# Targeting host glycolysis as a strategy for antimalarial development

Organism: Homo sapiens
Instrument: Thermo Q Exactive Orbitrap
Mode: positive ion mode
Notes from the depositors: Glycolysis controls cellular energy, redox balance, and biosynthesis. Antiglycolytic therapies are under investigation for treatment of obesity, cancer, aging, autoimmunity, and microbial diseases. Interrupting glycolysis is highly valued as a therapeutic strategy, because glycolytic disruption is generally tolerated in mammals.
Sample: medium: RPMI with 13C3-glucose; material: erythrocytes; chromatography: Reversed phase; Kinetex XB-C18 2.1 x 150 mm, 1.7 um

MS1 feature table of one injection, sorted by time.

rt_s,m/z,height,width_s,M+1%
121,188.128,6.7e4,8,-
121,139.963,6.7e4,6,-
121,115.954,6.7e4,6,-
121,159.065,4.1e4,5,-
121,90.948,1.3e5,17,-
121,129.053,8.7e4,17,-
121,129.053,8.3e4,10,-
121,193.143,8.0e4,4,-
121,189.074,7.2e4,6,-
121,195.993,6.9e4,4,-
121,141.054,6.5e4,7,-
122,79.034,2.3e5,7,-
122,322.106,2.0e5,6,-
122,155.974,1.7e5,10,-
122,122.020,1.5e5,26,-
122,78.939,1.2e5,10,-
122,149.117,1.1e5,10,-
122,156.042,1.1e5,11,-
122,158.003,9.8e4,9,-
123,176.037,9.5e4,5,-
123,125.107,8.1e4,12,-
123,193.930,7.3e4,13,-
123,303.058,2.3e5,22,-
123,125.961,1.3e5,24,-
123,273.962,9.9e4,3,-
123,91.028,9.4e4,19,-
123,287.162,3.8e4,3,-
124,135.044,9.2e4,5,-
125,111.969,9.7e4,9,-
125,164.079,7.1e4,5,-
126,100.510,2.3e5,36,-
126,116.002,5.2e4,7,-
127,103.059,6.5e4,4,-
127,249.745,6.2e4,5,-
127,120.056,5.6e4,4,-
128,169.977,1.7e5,29,-
128,116.962,1.4e5,25,-
128,170.081,6.8e4,4,-
129,171.993,2.0e5,35,-
129,199.988,1.8e5,30,-
129,150.014,8.7e4,23,-
129,156.991,7.6e4,24,-
129,146.980,6.9e4,4,-
129,182.092,6.7e4,8,-
130,99.532,1.5e5,24,-
130,109.076,7.2e4,4,-
130,186.981,1.9e5,32,-
130,146.961,1.9e5,34,-
130,144.982,1.8e5,33,-
130,107.951,1.5e5,23,-
130,148.097,9.3e4,16,-
130,152.128,8.4e4,9,-
130,87.081,8.3e4,10,-
130,241.216,7.5e4,21,-
130,126.972,6.8e4,21,-
130,188.128,6.7e4,4,-
130,174.992,6.3e4,4,-
130,304.248,6.2e4,4,-
131,173.078,1.8e5,21,-
131,261.109,1.3e5,10,-
131,163.940,1.2e5,37,-
131,145.954,1.1e5,16,-
131,193.930,9.5e4,4,-
131,153.956,9.5e4,23,-
131,120.981,9.5e4,17,-
131,145.035,8.4e4,11,-
131,131.086,5.8e4,6,-
132,154.967,9.2e4,4,-
132,117.960,9.0e4,8,-
132,191.164,7.8e4,39,-
132,130.123,7.2e4,15,-
132,233.078,2.2e5,25,-
132,111.520,1.2e5,40,-
132,171.113,9.0e4,14,-
132,101.108,8.1e4,17,-
132,120.045,6.7e4,10,-
132,181.086,6.1e4,8,-
132,155.118,5.9e4,7,-
133,139.018,7.4e4,6,-
133,127.513,7.4e4,6,-
133,149.091,6.3e4,8,-
134,151.061,6.1e4,4,-
134,193.143,7.4e4,20,-
135,131.123,6.3e4,3,-
135,100.113,6.2e4,9,-
137,233.113,9.1e4,6,-
137,156.077,7.4e4,21,-
137,73.048,6.0e4,8,-
137,219.195,5.8e4,3,-
137,101.097,5.6e4,4,-
137,329.005,5.6e4,6,-
137,158.003,7.5e4,8,-
137,91.058,7.1e4,4,-
138,154.967,8.1e4,5,-
138,121.084,7.4e4,5,-
138,131.123,6.7e4,5,-
139,175.955,8.6e4,29,-
139,152.939,8.4e4,23,-
139,134.060,7.5e4,50,-
139,519.138,7.0e4,6,-
139,117.074,5.8e4,18,-
139,203.139,5.6e4,11,-
139,152.128,6.3e4,8,-
140,132.077,6.7e4,15,-
143,206.089,6.1e4,5,-
143,133.927,6.9e4,25,-
143,183.174,5.9e4,8,-
143,197.190,5.3e4,5,-
143,176.953,4.7e4,6,-
144,154.967,6.3e4,4,-
144,182.081,5.7e4,10,-
144,215.126,5.3e4,12,-
145,71.086,5.9e4,3,-
145,74.063,8.7e4,6,-
146,331.989,8.1e4,13,-
146,147.076,7.4e4,36,-
146,163.148,6.7e4,5,-
146,149.045,6.1e4,5,-
146,133.105,6.2e4,22,-
146,100.113,5.1e4,6,-
147,73.048,6.1e4,9,-
147,174.132,5.2e4,6,-
148,215.139,5.5e4,6,-
148,112.018,6.2e4,4,-
149,101.035,5.9e4,10,-
149,178.090,5.1e4,5,-
150,142.098,5.6e4,3,-
151,153.102,5.4e4,20,-
151,261.110,4.7e4,7,-
152,371.315,4.9e4,12,-
152,185.128,6.0e4,29,-
152,286.958,5.3e4,6,-
153,130.131,5.3e4,18,-
153,149.045,5.1e4,9,-
154,118.065,4.5e4,5,-
154,151.148,4.4e4,5,-
154,211.206,4.3e4,8,-
154,87.064,5.1e4,5,-
154,69.034,4.8e4,11,-
155,74.063,1.0e5,3,-
158,131.123,6.2e4,3,-
158,329.005,5.5e4,31,-
158,273.167,5.5e4,18,-
159,261.037,4.9e4,19,-
159,173.021,5.9e4,7,-
159,97.077,5.6e4,7,-
159,215.139,5.3e4,8,-
159,162.967,5.0e4,5,-
160,149.117,6.2e4,7,-
160,183.077,5.7e4,6,-
160,151.061,5.6e4,18,-
160,73.048,5.4e4,8,-
160,147.055,4.7e4,7,-
161,199.108,4.8e4,8,-
161,156.077,5.2e4,13,-
162,203.139,4.7e4,12,-
163,352.117,7.0e4,7,-
163,131.123,5.9e4,4,-
163,191.107,4.3e4,4,-
164,102.064,5.3e4,7,-
164,174.132,5.0e4,5,-
165,197.190,4.8e4,14,-
165,166.050,4.8e4,5,-
166,79.002,8.4e4,11,-
167,284.961,5.7e4,18,-
167,149.117,5.6e4,4,-
167,118.032,5.1e4,4,-
167,152.128,5.1e4,6,-
167,87.064,5.0e4,5,-
167,144.085,4.9e4,6,-
167,172.133,4.7e4,6,-
167,178.058,5.0e4,16,-
169,131.123,6.0e4,8,-
169,165.127,5.4e4,12,-
169,324.216,5.4e4,4,-
169,257.247,4.7e4,5,-
170,100.080,6.9e4,10,-
170,297.082,5.7e4,16,-
170,162.076,5.5e4,9,-
170,110.105,5.4e4,5,-
170,152.939,5.2e4,9,-
170,159.102,4.9e4,6,-
171,105.037,1.4e5,25,-
171,153.102,5.2e4,9,-
171,133.927,4.7e4,4,-
172,225.221,5.6e4,14,-
173,73.048,5.1e4,9,-
173,87.064,5.0e4,4,-
175,142.123,5.3e4,3,-
175,145.945,5.0e4,6,-
176,131.070,5.1e4,7,-
177,118.065,5.4e4,7,-
177,81.020,6.1e4,5,-
177,118.032,4.2e4,6,-
